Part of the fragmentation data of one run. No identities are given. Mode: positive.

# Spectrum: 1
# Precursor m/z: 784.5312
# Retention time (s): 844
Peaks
- 784.5249 [100]
- 782.1841 [16]
- 782.5338 [13]
- 496.3246 [10]
- 770.5258 [10]
- 680.4895 [8]
- 563.3716 [8]
- 409.2747 [7]
- 652.4244 [7]
- 778.0573 [7]
- 718.7400 [7]
- 223.8095 [7]
- 651.9352 [7]
- 389.2487 [7]
- 730.4885 [7]
- 731.1811 [7]
- 542.6876 [7]
- 234.0318 [7]
- 410.2538 [7]
- 480.2613 [7]
- 613.6852 [6]
- 740.4874 [6]
- 308.1035 [6]
- 108.0836 [6]
- 731.4848 [6]
- 351.2220 [6]
- 379.2174 [6]
- 380.7420 [6]

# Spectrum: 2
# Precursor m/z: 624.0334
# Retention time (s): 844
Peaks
- 622.0291 [100]
- 540.0052 [13]
- 477.9898 [6]
- 558.0168 [4]
- 393.9717 [3]
- 475.9925 [3]
- 455.9867 [2]
- 624.0270 [2]
- 415.9714 [2]
- 413.9754 [2]
- 541.0093 [2]

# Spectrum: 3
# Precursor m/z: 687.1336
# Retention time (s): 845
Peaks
- 687.1337 [100]
- 685.1252 [9]
- 685.4631 [8]
- 684.7894 [4]
- 496.3241 [3]
- 447.2940 [3]
- 679.4493 [3]
- 467.3075 [3]
- 409.2699 [3]
- 233.1724 [2]
- 290.1760 [2]
- 313.1951 [2]
- 351.2138 [2]
- 380.2454 [2]
- 186.1230 [2]
- 621.4189 [2]
- 117.0881 [2]
- 545.3682 [2]
- 563.3779 [2]
- 157.1006 [2]
- 389.2499 [2]
- 683.4492 [2]
- 673.1128 [2]
- 505.3354 [2]
- 331.2020 [2]
- 564.3741 [2]
- 554.8833 [2]
- 496.8347 [2]

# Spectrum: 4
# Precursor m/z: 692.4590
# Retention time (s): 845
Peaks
- 692.4549 [100]
- 689.4736 [46]
- 689.9569 [43]
- 690.1141 [34]
- 679.4645 [30]
- 689.2086 [29]
- 460.3042 [29]
- 335.2082 [28]
- 673.4521 [27]
- 438.2870 [27]
- 447.2930 [27]
- 667.4590 [26]
- 409.2778 [25]
- 564.3736 [24]
- 291.2170 [23]
- 289.1422 [23]
- 364.2227 [22]
- 424.2922 [22]
- 431.2715 [22]
- 380.2442 [22]
- 689.9939 [22]
- 518.8367 [21]
- 680.4569 [21]
- 688.4935 [20]
- 108.0857 [19]
- 115.1101 [19]
- 621.4188 [19]
- 652.6466 [19]

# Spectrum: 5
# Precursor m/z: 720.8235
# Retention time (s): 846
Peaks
- 720.8172 [100]
- 718.8012 [18]
- 667.7845 [18]
- 186.1200 [17]
- 719.1501 [15]
- 701.4736 [13]
- 175.1290 [11]
- 433.2664 [11]
- 547.8672 [11]
- 505.3441 [10]
- 313.1939 [10]
- 547.3690 [10]
- 701.7994 [9]
- 277.1903 [9]
- 525.3677 [9]
- 667.4564 [9]
- 675.4968 [9]
- 525.3312 [8]
- 658.4250 [8]
- 165.1074 [8]
- 460.3104 [8]
- 447.2944 [8]
- 679.4646 [8]
- 692.1316 [8]
- 717.9451 [8]
- 422.9241 [8]
- 458.3008 [8]
- 137.1032 [7]

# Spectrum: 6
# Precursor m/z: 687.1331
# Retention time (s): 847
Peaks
- 687.1326 [100]
- 685.1272 [7]
- 447.2906 [4]
- 684.7944 [3]
- 685.4666 [3]
- 117.0915 [3]
- 563.3790 [3]
- 621.4232 [3]
- 175.1317 [3]
- 679.4615 [3]
- 438.2852 [2]
- 467.8059 [2]
- 380.2384 [2]
- 409.2666 [2]
- 389.2492 [2]
- 670.4548 [2]
- 505.3390 [2]
- 496.8322 [2]
- 684.4521 [2]
- 583.9000 [2]
- 685.0161 [2]
- 622.4220 [1]
- 467.3117 [1]
- 603.9042 [1]

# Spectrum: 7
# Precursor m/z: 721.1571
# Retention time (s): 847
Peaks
- 721.1557 [100]
- 719.4697 [10]
- 718.8101 [8]
- 203.1154 [7]
- 719.5040 [6]
- 505.3375 [5]
- 431.2756 [5]
- 525.3557 [5]
- 664.4440 [5]
- 719.1482 [4]
- 409.2665 [4]
- 402.7534 [4]
- 380.2527 [4]
- 661.4431 [4]
- 679.4410 [4]
- 707.4550 [4]
- 186.1223 [4]
- 685.1279 [4]
- 370.2332 [4]
- 651.4319 [4]
- 652.4126 [3]
- 469.8161 [3]
- 677.9479 [3]
- 621.4038 [3]
- 605.9153 [3]
- 667.1144 [3]
- 410.2668 [3]
- 547.8628 [3]

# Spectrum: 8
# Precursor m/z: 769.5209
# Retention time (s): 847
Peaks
- 769.5212 [100]
- 175.1314 [20]
- 767.8422 [12]
- 505.3330 [12]
- 679.4562 [11]
- 438.2979 [9]
- 534.1027 [9]
- 765.8605 [9]
- 567.5992 [9]
- 166.1325 [9]
- 553.8573 [8]
- 497.3636 [8]
- 562.3608 [8]
- 485.9696 [8]
- 533.3542 [8]
- 686.7907 [8]
- 264.8424 [8]
- 637.3911 [8]
- 703.6824 [8]
- 721.4811 [8]
- 727.1434 [8]
- 767.8564 [8]
- 716.5193 [8]
- 301.1942 [7]
- 413.2658 [7]
- 701.7725 [7]
- 767.5143 [7]
- 179.1191 [7]

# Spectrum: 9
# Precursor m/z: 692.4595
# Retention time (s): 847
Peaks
- 692.4685 [100]
- 689.6804 [48]
- 409.2635 [41]
- 689.4669 [40]
- 547.3474 [39]
- 408.2538 [39]
- 322.2034 [33]
- 438.7865 [33]
- 496.3246 [32]
- 621.4152 [31]
- 679.4609 [30]
- 431.7735 [29]
- 215.1678 [29]
- 547.8693 [29]
- 448.2819 [27]
- 689.1927 [27]
- 99.0873 [27]
- 525.3766 [27]
- 518.3350 [26]
- 570.2338 [26]
- 155.0854 [25]
- 202.0984 [25]
- 374.9236 [25]
- 505.3380 [25]
- 191.1158 [25]
- 673.0797 [25]
- 689.3017 [24]
- 438.2780 [24]

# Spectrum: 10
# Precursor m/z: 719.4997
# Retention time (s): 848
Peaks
- 716.8218 [100]
- 716.1511 [99]
- 679.4631 [91]
- 716.4789 [85]
- 460.2968 [79]
- 431.2781 [76]
- 467.7994 [67]
- 495.3108 [66]
- 380.2426 [64]
- 719.5002 [64]
- 547.3563 [63]
- 605.4007 [62]
- 621.4211 [60]
- 707.1610 [59]
- 717.1608 [57]
- 619.3925 [56]
- 255.1547 [56]
- 347.1693 [56]
- 433.2713 [55]
- 693.1371 [54]
- 673.1280 [52]
- 431.7763 [51]
- 305.8612 [49]
- 687.1037 [49]
- 196.0975 [48]
- 592.6535 [47]
- 458.3016 [46]
- 570.3907 [46]

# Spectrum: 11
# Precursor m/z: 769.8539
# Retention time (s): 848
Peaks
- 769.8537 [100]
- 533.3511 [7]
- 504.3413 [6]
- 767.8483 [6]
- 721.1460 [6]
- 175.1355 [6]
- 157.1211 [6]
- 768.1642 [6]
- 409.2530 [5]
- 650.7563 [5]
- 726.4781 [5]
- 711.8041 [4]
- 749.9752 [4]
- 765.3631 [4]
- 508.3106 [4]
- 496.6049 [4]
- 768.0358 [4]
- 336.2055 [4]
- 576.8776 [4]
- 756.7104 [4]
- 726.2394 [4]
- 474.7986 [4]
- 717.1291 [4]
- 488.2756 [4]
- 764.0862 [4]
- 475.8011 [4]
- 685.0236 [4]
- 108.0868 [3]

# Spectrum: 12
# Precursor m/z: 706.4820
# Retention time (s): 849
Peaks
- 706.4778 [100]
- 687.1265 [17]
- 686.7987 [16]
- 692.7846 [16]
- 703.9668 [14]
- 117.0951 [13]
- 703.4622 [13]
- 704.4653 [13]
- 233.1762 [13]
- 503.3244 [12]
- 166.1206 [12]
- 687.4365 [12]
- 692.4632 [11]
- 692.1275 [11]
- 351.2250 [10]
- 608.3962 [10]
- 467.3146 [9]
- 677.9786 [9]
- 704.1475 [9]
- 389.2570 [8]
- 693.1288 [8]
- 186.1237 [8]
- 665.4561 [8]
- 697.4059 [8]
- 561.3676 [8]
- 702.9908 [8]
- 175.1317 [7]
- 700.9449 [7]

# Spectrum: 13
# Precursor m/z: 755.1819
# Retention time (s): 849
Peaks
- 755.1833 [100]
- 752.8367 [14]
- 424.2662 [14]
- 231.1240 [12]
- 518.3532 [12]
- 117.0960 [11]
- 728.2144 [10]
- 735.8391 [10]
- 378.2295 [10]
- 563.3647 [9]
- 701.8011 [9]
- 736.1630 [9]
- 465.9588 [9]
- 694.4869 [9]
- 518.8399 [9]
- 702.1175 [9]
- 752.5158 [8]
- 595.4086 [8]
- 100.0803 [8]
- 641.9423 [8]
- 714.3870 [8]
- 751.5104 [8]
- 361.2206 [8]
- 739.9857 [8]
- 265.0400 [8]
- 373.6761 [8]
- 380.2410 [8]
- 157.1270 [8]

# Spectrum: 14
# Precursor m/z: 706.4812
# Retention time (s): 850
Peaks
- 706.4800 [100]
- 692.1202 [9]
- 661.4709 [8]
- 438.2766 [8]
- 467.3139 [7]
- 255.1536 [7]
- 621.4163 [7]
- 703.7144 [6]
- 704.4637 [6]
- 648.7830 [6]
- 702.8130 [6]
- 175.1353 [6]
- 704.1475 [5]
- 190.9040 [5]
- 409.2588 [5]
- 686.7993 [5]
- 525.8466 [5]
- 496.3260 [5]
- 434.2749 [5]
- 487.3188 [5]
- 166.1323 [4]
- 505.3335 [4]
- 653.4296 [4]
- 437.2620 [4]
- 584.8979 [4]
- 319.6680 [4]
- 176.1351 [4]
- 268.1856 [4]

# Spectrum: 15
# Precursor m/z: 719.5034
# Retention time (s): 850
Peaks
- 716.8264 [100]
- 716.1456 [97]
- 505.3293 [82]
- 460.7965 [76]
- 402.2658 [74]
- 315.1917 [72]
- 467.8055 [66]
- 716.4756 [66]
- 429.2818 [63]
- 713.3129 [62]
- 717.4924 [60]
- 717.1494 [57]
- 680.4650 [52]
- 707.4833 [51]
- 389.2284 [50]
- 518.3456 [50]
- 681.4291 [50]
- 435.3331 [47]
- 564.3773 [47]
- 554.8881 [46]
- 380.2411 [45]
- 716.2767 [45]
- 491.3236 [44]
- 576.6151 [44]
- 593.3659 [44]

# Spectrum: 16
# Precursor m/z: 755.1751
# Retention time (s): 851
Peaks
- 755.1805 [100]
- 117.0950 [16]
- 233.1695 [11]
- 753.1745 [11]
- 706.4821 [10]
- 752.8377 [10]
- 496.3322 [10]
- 751.4916 [9]
- 747.4592 [9]
- 722.4899 [9]
- 701.4139 [9]
- 495.3165 [8]
- 175.1353 [8]
- 737.4960 [8]
- 409.2694 [8]
- 752.5244 [7]
- 739.0872 [7]
- 698.7073 [6]
- 651.4166 [6]
- 751.2455 [6]
- 342.2160 [6]
- 735.4969 [6]
- 237.0861 [6]
- 402.2361 [6]
- 108.0826 [6]
- 538.3423 [6]
- 186.1316 [6]
- 749.5555 [6]

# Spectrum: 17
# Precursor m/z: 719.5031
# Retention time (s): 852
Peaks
- 716.8195 [100]
- 719.4931 [92]
- 215.1405 [74]
- 715.1957 [68]
- 409.7593 [65]
- 716.4871 [63]
- 549.3652 [61]
- 717.1665 [61]
- 402.2538 [60]
- 373.2285 [58]
- 460.7964 [57]
- 380.2357 [56]
- 467.8188 [56]
- 716.1450 [54]
- 484.5665 [53]
- 157.1154 [52]
- 702.4368 [50]
- 563.3894 [50]
- 715.8907 [50]
- 514.6705 [49]
- 621.4189 [47]
- 715.6115 [46]
- 186.1221 [45]
- 430.2805 [45]
- 474.3134 [45]
- 680.4669 [45]
- 716.9880 [45]
- 324.6977 [45]

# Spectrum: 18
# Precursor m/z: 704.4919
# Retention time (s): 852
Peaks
- 702.1400 [100]
- 467.3036 [74]
- 702.4769 [67]
- 505.3249 [60]
- 701.4800 [57]
- 380.2437 [56]
- 438.2836 [54]
- 701.7916 [53]
- 679.4551 [51]
- 701.8268 [49]
- 467.8124 [44]
- 175.1291 [44]
- 108.0861 [42]
- 621.4105 [40]
- 166.1266 [40]
- 186.1279 [40]
- 447.2985 [40]
- 157.1025 [38]
- 215.1407 [37]
- 648.0986 [36]
- 400.7686 [34]
- 497.8364 [33]
- 408.2553 [33]
- 687.1479 [32]
- 408.7564 [32]
- 554.3569 [32]
- 331.1991 [31]
- 563.3818 [31]

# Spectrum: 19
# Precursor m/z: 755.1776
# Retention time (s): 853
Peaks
- 755.1761 [100]
- 137.1053 [7]
- 621.4172 [7]
- 752.1820 [6]
- 753.1722 [6]
- 431.2730 [6]
- 467.7890 [5]
- 752.8463 [5]
- 380.2383 [5]
- 710.4134 [5]
- 467.3040 [5]
- 593.3795 [5]
- 419.2522 [5]
- 233.1754 [5]
- 373.2413 [5]
- 697.4725 [5]
- 753.5182 [5]
- 707.4686 [4]
- 95.0871 [4]
- 738.3027 [4]
- 432.2904 [4]
- 712.0641 [4]
- 491.3080 [4]
- 752.4296 [4]
- 667.4337 [4]
- 453.7935 [4]
- 694.6885 [4]
- 736.1616 [4]

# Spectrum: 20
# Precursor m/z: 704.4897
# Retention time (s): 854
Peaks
- 701.8044 [100]
- 447.2954 [87]
- 701.4610 [83]
- 313.1932 [77]
- 679.4570 [77]
- 505.3370 [60]
- 380.2428 [52]
- 506.3371 [51]
- 175.1319 [47]
- 289.1295 [43]
- 467.3051 [41]
- 438.2876 [41]
- 186.1240 [40]
- 157.1204 [40]
- 389.2518 [39]
- 438.7887 [39]
- 554.3799 [37]
- 621.4174 [37]
- 496.3257 [35]
- 467.8022 [34]
- 108.0853 [33]
- 649.1072 [31]
- 117.0902 [30]
- 233.1704 [29]
- 702.4886 [29]
- 397.2503 [29]
- 405.2152 [28]
- 561.3685 [28]

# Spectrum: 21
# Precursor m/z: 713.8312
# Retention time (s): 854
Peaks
- 711.8140 [100]
- 712.1453 [60]
- 711.4772 [52]
- 402.2583 [44]
- 438.7988 [39]
- 409.2593 [29]
- 621.4179 [28]
- 380.2430 [27]
- 622.8940 [26]
- 237.1137 [25]
- 351.7264 [25]
- 525.3488 [25]
- 555.3849 [25]
- 447.3096 [24]
- 496.8217 [24]
- 710.7052 [23]
- 197.1159 [22]
- 467.3039 [22]
- 117.0918 [21]
- 389.2474 [21]
- 649.4216 [20]
- 489.8216 [20]
- 431.2836 [20]
- 303.1973 [19]
- 626.4058 [19]
- 708.7382 [19]
- 438.2875 [19]
- 518.8256 [19]

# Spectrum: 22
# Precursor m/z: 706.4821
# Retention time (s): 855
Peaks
- 706.4797 [100]
- 704.4820 [10]
- 704.1461 [9]
- 496.3222 [5]
- 447.2925 [4]
- 703.9639 [4]
- 467.3116 [4]
- 203.1112 [3]
- 331.2150 [3]
- 679.4585 [3]
- 409.2668 [3]
- 621.4224 [3]
- 438.2830 [3]
- 409.7677 [3]
- 505.3351 [3]
- 612.8963 [3]
- 175.1327 [2]
- 704.8023 [2]
- 703.7125 [2]
- 561.3541 [2]
- 583.3943 [2]
- 186.1209 [2]
- 408.2619 [2]
- 313.6970 [2]
- 563.3698 [2]
- 323.6981 [2]
- 612.4021 [2]
- 487.8185 [2]

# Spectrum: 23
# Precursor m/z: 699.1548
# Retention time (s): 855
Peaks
- 438.2885 [100]
- 496.3236 [71]
- 409.2656 [66]
- 467.3072 [63]
- 467.8125 [53]
- 447.2916 [49]
- 621.4114 [49]
- 409.7624 [49]
- 175.1315 [48]
- 186.1235 [42]
- 505.3297 [42]
- 697.1378 [42]
- 697.4865 [41]
- 439.3028 [38]
- 389.2500 [37]
- 233.1737 [37]
- 448.2895 [35]
- 696.4454 [35]
- 273.1836 [34]
- 525.8497 [33]
- 380.2434 [33]
- 603.3886 [31]
- 439.2688 [31]
- 244.1526 [30]
- 255.1519 [29]
- 496.8336 [28]
- 371.2353 [27]
- 223.1222 [27]

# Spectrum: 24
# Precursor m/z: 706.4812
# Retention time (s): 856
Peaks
- 706.4805 [100]
- 704.4756 [8]
- 505.3330 [6]
- 704.1398 [5]
- 704.8113 [5]
- 380.2452 [4]
- 563.3757 [3]
- 447.2949 [3]
- 389.2500 [3]
- 621.4164 [3]
- 438.2816 [3]
- 467.3095 [3]
- 487.3209 [3]
- 371.2429 [3]
- 215.1440 [3]
- 496.3215 [2]
- 679.4492 [2]
- 115.0801 [2]
- 703.4674 [2]
- 409.7648 [2]
- 117.0912 [2]
- 525.3431 [2]
- 703.9459 [2]
- 703.9886 [2]
- 642.4470 [2]
- 641.9285 [2]
- 506.3442 [2]
- 438.7923 [2]

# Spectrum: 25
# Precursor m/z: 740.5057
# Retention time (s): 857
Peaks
- 740.5026 [100]
- 686.7927 [19]
- 687.1398 [15]
- 738.1644 [12]
- 737.5035 [10]
- 108.0889 [10]
- 738.8187 [9]
- 157.1031 [9]
- 117.0894 [8]
- 458.2923 [8]
- 403.2599 [7]
- 233.1665 [7]
- 525.3355 [7]
- 738.4863 [7]
- 737.8491 [7]
- 549.3619 [7]
- 291.2168 [7]
- 505.3371 [7]
- 706.8167 [7]
- 684.4354 [7]
- 517.3155 [7]
- 554.8602 [6]
- 389.2507 [6]
- 723.5119 [6]
- 714.1799 [6]
- 687.8054 [6]
- 400.2709 [6]
- 319.2093 [6]

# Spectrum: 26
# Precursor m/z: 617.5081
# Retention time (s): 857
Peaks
- 540.0070 [100]
- 617.5161 [66]
- 321.2414 [62]
- 455.9924 [41]
- 558.0153 [39]
- 331.9563 [30]
- 475.9936 [30]
- 309.9577 [29]
- 477.9809 [27]
- 333.9545 [24]
- 353.9680 [24]
- 393.9687 [24]
- 245.9358 [23]
- 429.2794 [20]
- 413.9904 [18]
- 220.1770 [17]
- 351.9720 [17]
- 475.3193 [16]
- 410.2670 [15]
- 138.0625 [15]
- 289.9278 [15]
- 329.9512 [15]
- 396.2635 [15]
- 435.7818 [14]
- 615.6736 [14]
- 274.9318 [14]
- 431.2775 [14]
- 283.1464 [14]

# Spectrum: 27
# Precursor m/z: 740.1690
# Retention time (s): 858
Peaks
- 740.1675 [100]
- 431.2824 [12]
- 738.5023 [11]
- 738.1746 [10]
- 344.2041 [8]
- 468.3143 [7]
- 448.2957 [7]
- 549.3467 [7]
- 402.2563 [7]
- 409.2580 [7]
- 447.2992 [7]
- 737.0930 [7]
- 682.4426 [6]
- 720.8302 [6]
- 687.1252 [6]
- 622.4272 [6]
- 695.4715 [6]
- 409.7730 [5]
- 173.1134 [5]
- 737.4835 [5]
- 373.2358 [5]
- 433.2806 [5]
- 706.4885 [5]
- 737.5233 [5]
- 697.4731 [5]
- 187.7738 [5]
- 677.9735 [5]
- 608.4039 [5]

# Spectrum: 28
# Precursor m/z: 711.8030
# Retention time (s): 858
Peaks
- 351.2211 [100]
- 505.3293 [94]
- 707.8487 [85]
- 666.9601 [72]
- 295.1836 [70]
- 581.7112 [69]
- 186.1249 [68]
- 487.8360 [64]
- 519.3090 [64]
- 410.2668 [61]
- 175.1269 [59]
- 585.3842 [58]
- 409.2711 [58]
- 469.5616 [58]
- 174.1020 [57]
- 663.4624 [57]
- 670.6844 [57]
- 401.2549 [56]
- 402.2043 [56]
- 554.3539 [56]
- 624.7634 [56]
- 687.3176 [56]
- 225.0855 [55]
- 545.3682 [54]
- 707.7961 [54]
- 306.6797 [53]
- 372.9609 [53]
- 562.3767 [53]

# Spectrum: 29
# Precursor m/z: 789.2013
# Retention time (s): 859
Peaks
- 789.2021 [100]
- 787.5372 [20]
- 117.0888 [11]
- 706.1524 [11]
- 388.2367 [10]
- 386.2527 [9]
- 707.1499 [8]
- 786.7795 [8]
- 486.2592 [8]
- 496.3300 [8]
- 489.3009 [8]
- 538.0009 [8]
- 546.7144 [7]
- 495.3019 [7]
- 554.8788 [7]
- 740.4894 [7]
- 652.3516 [7]
- 736.8599 [7]
- 743.9974 [7]
- 785.8720 [7]
- 562.8630 [7]
- 196.1337 [7]
- 249.1063 [7]
- 707.7904 [7]
- 748.8257 [7]
- 755.1675 [7]
- 101.0763 [7]
- 385.3106 [7]

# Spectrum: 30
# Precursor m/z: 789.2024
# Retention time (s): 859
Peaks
- 789.2024 [100]
- 175.1339 [13]
- 409.2636 [11]
- 787.1902 [9]
- 786.8556 [9]
- 417.2702 [8]
- 731.1609 [8]
- 701.7407 [7]
- 504.3061 [7]
- 336.2092 [7]
- 786.6060 [7]
- 276.1408 [7]
- 390.2486 [7]
- 306.1988 [7]
- 233.1708 [6]
- 729.4716 [6]
- 751.1583 [6]
- 223.1518 [6]
- 281.8451 [6]
- 527.3353 [6]
- 756.9184 [6]
- 462.6952 [6]
- 576.8970 [6]
- 678.9219 [6]
- 743.7150 [6]
- 787.0442 [6]
- 787.5096 [6]
- 253.8465 [6]

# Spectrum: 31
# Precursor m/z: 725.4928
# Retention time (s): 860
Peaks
- 725.4949 [100]
- 706.1501 [22]
- 712.1458 [13]
- 706.4978 [11]
- 467.8149 [11]
- 712.4592 [10]
- 447.2817 [10]
- 721.8287 [10]
- 693.1264 [10]
- 108.0854 [9]
- 400.2560 [9]
- 175.1310 [9]
- 722.1429 [9]
- 722.8269 [9]
- 711.8104 [8]
- 186.1320 [8]
- 467.3048 [8]
- 723.8342 [8]
- 667.4410 [8]
- 711.2042 [7]
- 379.3954 [7]
- 693.2260 [7]
- 681.4341 [7]
- 681.7020 [7]
- 409.2556 [6]
- 157.1192 [6]
- 353.2723 [6]
- 436.9373 [6]

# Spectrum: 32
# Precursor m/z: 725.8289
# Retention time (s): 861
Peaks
- 725.8269 [100]
- 706.4816 [8]
- 438.2841 [8]
- 186.1233 [6]
- 621.4170 [5]
- 711.4834 [5]
- 429.2784 [5]
- 711.8035 [5]
- 496.3224 [5]
- 679.4576 [5]
- 467.3023 [5]
- 313.1977 [5]
- 447.2914 [5]
- 707.1487 [5]
- 448.3052 [4]
- 723.8319 [4]
- 712.1296 [4]
- 720.6458 [4]
- 380.7458 [4]
- 723.5284 [4]
- 722.1765 [4]
- 505.3279 [4]
- 693.9758 [4]
- 632.4127 [4]
- 717.7903 [4]
- 720.0262 [4]
- 438.7695 [4]
- 342.9279 [3]

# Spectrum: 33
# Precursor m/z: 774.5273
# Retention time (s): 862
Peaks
- 774.5281 [100]
- 431.2797 [9]
- 540.3448 [9]
- 147.1037 [9]
- 389.2455 [9]
- 721.5116 [8]
- 721.2015 [8]
- 175.1303 [8]
- 728.3007 [7]
- 569.8909 [7]
- 770.8544 [7]
- 729.2336 [7]
- 273.1790 [7]
- 568.1258 [7]
- 380.2502 [7]
- 731.9667 [7]
- 733.1263 [7]
- 772.5362 [7]
- 407.2411 [7]
- 604.9014 [6]
- 698.4499 [6]
- 770.5477 [6]
- 434.1464 [6]
- 726.5347 [6]
- 772.7751 [6]
- 712.8667 [6]
- 713.4620 [6]
- 511.8285 [6]

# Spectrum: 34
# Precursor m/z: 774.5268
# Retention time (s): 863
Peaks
- 774.5266 [100]
- 772.8515 [15]
- 720.8113 [14]
- 772.5123 [13]
- 395.7448 [12]
- 760.1785 [9]
- 175.1330 [8]
- 525.8493 [8]
- 665.4144 [8]
- 466.5436 [8]
- 731.9833 [7]
- 754.7089 [7]
- 522.8480 [7]
- 760.8391 [7]
- 362.2110 [7]
- 342.7180 [7]
- 608.3918 [7]
- 719.8877 [7]
- 646.9395 [6]
- 732.7064 [6]
- 471.9174 [6]
- 583.8959 [6]
- 771.5261 [6]
- 139.8879 [6]
- 261.7715 [6]
- 322.2104 [6]
- 742.1479 [6]
- 563.6805 [6]

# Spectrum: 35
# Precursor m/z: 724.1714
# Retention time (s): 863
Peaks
- 721.1620 [100]
- 186.1169 [83]
- 447.2859 [73]
- 409.2627 [70]
- 722.2391 [68]
- 467.8078 [65]
- 496.3286 [56]
- 563.3755 [55]
- 722.1630 [53]
- 505.3356 [51]
- 679.4575 [51]
- 389.2490 [50]
- 721.8157 [50]
- 313.2003 [48]
- 621.4091 [48]
- 137.1031 [47]
- 525.3405 [46]
- 438.7908 [45]
- 347.1676 [44]
- 175.1317 [41]
- 583.8882 [41]
- 380.2561 [41]
- 711.4562 [40]
- 721.0078 [39]
- 117.0900 [38]
- 351.2248 [38]
- 409.7835 [38]
- 409.7513 [38]

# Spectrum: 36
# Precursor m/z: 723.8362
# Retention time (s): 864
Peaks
- 721.4899 [100]
- 186.1259 [88]
- 409.2669 [84]
- 380.2453 [70]
- 233.1754 [59]
- 721.1584 [55]
- 720.8282 [53]
- 351.2223 [52]
- 621.4207 [51]
- 681.4659 [50]
- 409.7672 [49]
- 389.2538 [45]
- 554.8710 [45]
- 447.2906 [44]
- 273.1949 [42]
- 721.8263 [41]
- 438.2814 [40]
- 405.2182 [40]
- 563.3707 [40]
- 679.4476 [39]
- 711.7986 [39]
- 175.1326 [37]
- 721.9792 [36]
- 244.1648 [36]
- 467.8080 [35]
- 505.3305 [33]
- 582.8977 [33]
- 496.3251 [33]

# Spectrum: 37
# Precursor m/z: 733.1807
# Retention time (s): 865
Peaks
- 731.1522 [100]
- 730.8113 [75]
- 731.4950 [49]
- 489.3061 [44]
- 467.3184 [29]
- 409.2760 [25]
- 215.8925 [25]
- 460.2946 [24]
- 157.1094 [24]
- 399.2484 [24]
- 447.2858 [23]
- 714.4566 [22]
- 409.7633 [21]
- 431.2913 [19]
- 692.4564 [19]
- 433.2679 [18]
- 379.2484 [18]
- 313.1918 [17]
- 509.8387 [17]
- 510.3456 [16]
- 454.0121 [16]
- 656.4452 [16]
- 724.8997 [16]
- 678.4382 [16]
- 651.0259 [16]
- 706.7988 [16]
- 545.3845 [15]
- 215.1429 [15]

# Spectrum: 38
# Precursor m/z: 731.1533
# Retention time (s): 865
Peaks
- 731.1510 [100]
- 729.2304 [47]
- 729.0208 [41]
- 728.9835 [37]
- 175.1319 [33]
- 371.2412 [32]
- 447.2988 [32]
- 729.4854 [31]
- 707.1381 [31]
- 467.8021 [30]
- 358.2238 [27]
- 712.1133 [27]
- 621.4012 [25]
- 728.8163 [24]
- 727.5056 [23]
- 524.3510 [22]
- 467.3070 [22]
- 219.1447 [21]
- 706.1385 [21]
- 189.0480 [21]
- 596.4146 [21]
- 504.3254 [20]
- 671.1921 [20]
- 563.3892 [19]
- 706.8252 [19]
- 539.3546 [19]
- 679.4564 [19]
- 353.1492 [19]

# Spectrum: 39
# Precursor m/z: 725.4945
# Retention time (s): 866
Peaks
- 725.4944 [100]
- 723.8205 [5]
- 496.3294 [5]
- 679.4612 [5]
- 496.8272 [5]
- 505.3292 [4]
- 438.2874 [4]
- 380.2444 [4]
- 723.4763 [4]
- 273.1856 [3]
- 621.4161 [3]
- 467.8019 [3]
- 612.4288 [3]
- 115.0739 [3]
- 409.2549 [3]
- 175.1314 [3]
- 389.2501 [3]
- 447.2942 [3]
- 438.7849 [3]
- 255.1547 [3]
- 525.8539 [2]
- 711.8101 [2]
- 503.3033 [2]
- 439.2881 [2]
- 721.5050 [2]
- 721.6081 [2]
- 711.4732 [2]
- 463.2645 [2]

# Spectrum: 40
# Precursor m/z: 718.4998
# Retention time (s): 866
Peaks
- 438.2882 [100]
- 467.3037 [82]
- 467.8062 [57]
- 389.2526 [56]
- 447.2902 [45]
- 380.2440 [41]
- 438.7909 [40]
- 716.8225 [40]
- 716.1612 [39]
- 563.3788 [38]
- 524.3406 [37]
- 496.3334 [35]
- 505.3379 [34]
- 525.3489 [33]
- 621.4051 [33]
- 409.2734 [33]
- 322.1976 [32]
- 554.3696 [32]
- 487.3330 [30]
- 583.9062 [29]
- 409.7647 [29]
- 380.7427 [28]
- 556.1503 [28]
- 117.0919 [27]
- 496.8332 [27]
- 575.3865 [27]
- 186.1226 [27]
- 583.8751 [25]

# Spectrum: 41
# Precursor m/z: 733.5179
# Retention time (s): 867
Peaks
- 731.1553 [100]
- 731.4847 [93]
- 244.1589 [59]
- 730.8203 [55]
- 670.4705 [53]
- 731.7424 [51]
- 576.3976 [49]
- 731.8163 [45]
- 460.7986 [44]
- 719.2523 [43]
- 433.2513 [41]
- 505.3360 [41]
- 733.5082 [41]
- 299.1841 [40]
- 563.3704 [38]
- 496.3311 [37]
- 730.2357 [37]
- 607.4079 [37]
- 108.0827 [36]
- 730.4670 [36]
- 586.7095 [35]
- 717.3907 [35]
- 557.3525 [35]
- 560.3824 [35]
- 542.6644 [34]
- 321.7032 [33]
- 706.4519 [33]
- 351.2257 [33]

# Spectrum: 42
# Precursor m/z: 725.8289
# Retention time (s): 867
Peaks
- 725.8291 [100]
- 467.3080 [6]
- 679.4547 [5]
- 313.1907 [5]
- 389.2519 [5]
- 723.4935 [4]
- 186.1226 [4]
- 496.3275 [4]
- 621.4191 [4]
- 409.2664 [3]
- 380.2408 [3]
- 723.8102 [3]
- 487.3264 [3]
- 409.7637 [3]
- 525.3420 [3]
- 157.1205 [3]
- 351.2246 [3]
- 505.3380 [2]
- 563.3747 [2]
- 583.8795 [2]
- 554.3710 [2]
- 447.2902 [2]
- 681.4572 [2]
- 525.8423 [2]
- 430.2953 [2]
- 724.1580 [2]
- 641.4347 [2]
- 622.4232 [2]

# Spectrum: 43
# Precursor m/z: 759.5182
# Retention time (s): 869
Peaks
- 759.5120 [100]
- 706.1386 [20]
- 706.4709 [16]
- 757.5078 [16]
- 525.3606 [12]
- 706.8204 [12]
- 757.8401 [11]
- 757.2155 [11]
- 740.8304 [11]
- 756.4913 [10]
- 718.2421 [10]
- 233.1756 [10]
- 496.3242 [9]
- 490.3182 [9]
- 447.2956 [9]
- 748.4817 [9]
- 710.9388 [8]
- 173.0453 [8]
- 722.1155 [8]
- 206.1387 [8]
- 707.1500 [8]
- 665.4498 [8]
- 721.1799 [8]
- 430.2736 [8]
- 159.1515 [8]
- 729.9556 [8]
- 164.1182 [7]
- 725.8265 [7]

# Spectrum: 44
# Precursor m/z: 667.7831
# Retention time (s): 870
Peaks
- 667.7877 [100]
- 233.1751 [22]
- 447.2774 [21]
- 665.7742 [21]
- 467.2975 [18]
- 526.6683 [16]
- 664.9570 [16]
- 505.3237 [15]
- 454.3044 [15]
- 438.7947 [14]
- 608.6417 [14]
- 489.3360 [14]
- 504.8033 [13]
- 186.1249 [13]
- 635.7551 [13]
- 422.2693 [13]
- 663.8109 [13]
- 496.4585 [13]
- 415.9257 [13]
- 613.3841 [13]
- 640.7881 [13]
- 308.1557 [12]
- 314.9777 [12]
- 665.4393 [12]
- 151.1036 [12]
- 377.2277 [12]
- 646.4228 [12]
- 594.6415 [12]

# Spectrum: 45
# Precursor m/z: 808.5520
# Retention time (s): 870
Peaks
- 808.5467 [100]
- 725.8372 [13]
- 495.3430 [9]
- 545.8723 [9]
- 585.3600 [8]
- 497.9896 [8]
- 628.3151 [8]
- 702.7956 [8]
- 710.7797 [8]
- 730.7955 [8]
- 664.0848 [8]
- 700.0600 [8]
- 755.1526 [8]
- 788.5115 [8]
- 369.2305 [8]
- 768.7780 [8]
- 373.2414 [7]
- 409.2556 [7]
- 707.4938 [7]
- 738.2164 [7]
- 769.5312 [7]
- 137.1053 [7]
- 789.1991 [7]
- 568.0165 [7]
- 686.8271 [7]
- 737.5136 [7]
- 806.5980 [7]
- 117.0894 [7]

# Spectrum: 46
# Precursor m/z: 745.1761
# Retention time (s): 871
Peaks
- 745.1743 [100]
- 725.8317 [29]
- 186.1249 [14]
- 731.1388 [13]
- 687.4675 [12]
- 743.5055 [12]
- 726.1830 [11]
- 743.1412 [11]
- 741.4984 [11]
- 505.3474 [11]
- 175.1321 [10]
- 438.2801 [10]
- 289.1351 [9]
- 197.1132 [8]
- 467.3078 [8]
- 409.2650 [8]
- 742.7426 [7]
- 725.4938 [7]
- 731.4827 [7]
- 563.3708 [7]
- 612.4086 [7]
- 290.1345 [7]
- 505.3216 [7]
- 711.7904 [7]
- 737.4982 [7]
- 185.1162 [6]
- 726.4982 [6]
- 377.2521 [6]

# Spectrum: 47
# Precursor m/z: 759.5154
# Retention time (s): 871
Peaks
- 759.5151 [100]
- 504.3162 [14]
- 706.1361 [14]
- 721.4731 [13]
- 706.4766 [12]
- 757.5140 [12]
- 389.2454 [11]
- 755.8116 [11]
- 431.2633 [10]
- 117.0903 [10]
- 706.8275 [10]
- 706.8810 [9]
- 460.8029 [8]
- 554.8694 [8]
- 433.2707 [8]
- 737.5021 [8]
- 721.5381 [8]
- 610.6566 [8]
- 396.2554 [7]
- 342.7215 [7]
- 757.9992 [7]
- 351.7218 [7]
- 407.9120 [7]
- 313.1989 [7]
- 702.2471 [7]
- 718.5026 [7]
- 291.8354 [7]
- 517.3198 [7]

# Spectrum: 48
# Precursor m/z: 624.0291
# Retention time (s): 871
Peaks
- 622.0282 [100]
- 540.0043 [15]
- 558.0165 [6]
- 477.9880 [5]
- 393.9673 [4]
- 475.9961 [3]
- 624.0359 [3]
- 455.9843 [3]

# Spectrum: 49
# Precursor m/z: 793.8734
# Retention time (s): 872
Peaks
- 793.8679 [100]
- 791.5162 [46]
- 790.3010 [19]
- 740.5007 [19]
- 754.4949 [16]
- 774.8381 [14]
- 186.1279 [14]
- 689.4428 [14]
- 758.8088 [14]
- 320.6794 [14]
- 784.2646 [14]
- 686.4622 [13]
- 371.2410 [13]
- 744.5404 [13]
- 143.0859 [13]
- 391.2912 [13]
- 511.0470 [13]
- 791.7508 [13]
- 642.4320 [13]
- 745.5399 [13]
- 485.0312 [12]
- 781.7975 [12]
- 333.2381 [12]
- 743.8455 [12]
- 641.4081 [12]
- 781.0353 [12]
- 365.7206 [12]
- 513.1187 [12]

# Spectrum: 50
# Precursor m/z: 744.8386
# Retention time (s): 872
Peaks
- 744.8400 [100]
- 731.1537 [19]
- 289.1337 [18]
- 730.8133 [16]
- 725.8268 [14]
- 742.7675 [13]
- 409.2679 [12]
- 438.2918 [12]
- 347.1725 [12]
- 736.9791 [11]
- 496.3201 [10]
- 564.3746 [10]
- 387.2314 [9]
- 545.3757 [9]
- 743.0005 [9]
- 737.4739 [9]
- 612.9210 [8]
- 563.3657 [8]
- 467.3034 [8]
- 725.5034 [8]
- 186.1276 [8]
- 526.8423 [8]
- 233.1721 [8]
- 380.2490 [8]
- 621.3924 [7]
- 417.2706 [7]
- 447.3021 [7]
- 687.4832 [7]

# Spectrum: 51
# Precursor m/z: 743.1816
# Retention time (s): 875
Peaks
- 743.1717 [100]
- 741.1710 [67]
- 740.5035 [66]
- 438.2858 [54]
- 505.3334 [50]
- 740.1645 [49]
- 679.4512 [49]
- 563.3755 [47]
- 740.8238 [44]
- 467.3019 [42]
- 731.1544 [40]
- 445.2598 [39]
- 351.7243 [36]
- 175.1310 [32]
- 730.8162 [32]
- 725.4793 [31]
- 737.5007 [29]
- 410.2712 [29]
- 117.0929 [28]
- 521.2932 [28]
- 389.2539 [28]
- 583.3841 [27]
- 157.1046 [26]
- 496.3187 [26]
- 380.2418 [26]
- 554.3537 [25]
- 467.8106 [25]

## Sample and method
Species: Homo sapiens
Instrument: maXis
Study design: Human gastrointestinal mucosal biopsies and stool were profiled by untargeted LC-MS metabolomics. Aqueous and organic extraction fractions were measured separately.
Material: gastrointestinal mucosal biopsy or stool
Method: aqueous extract, maXis
Study: Human dataset
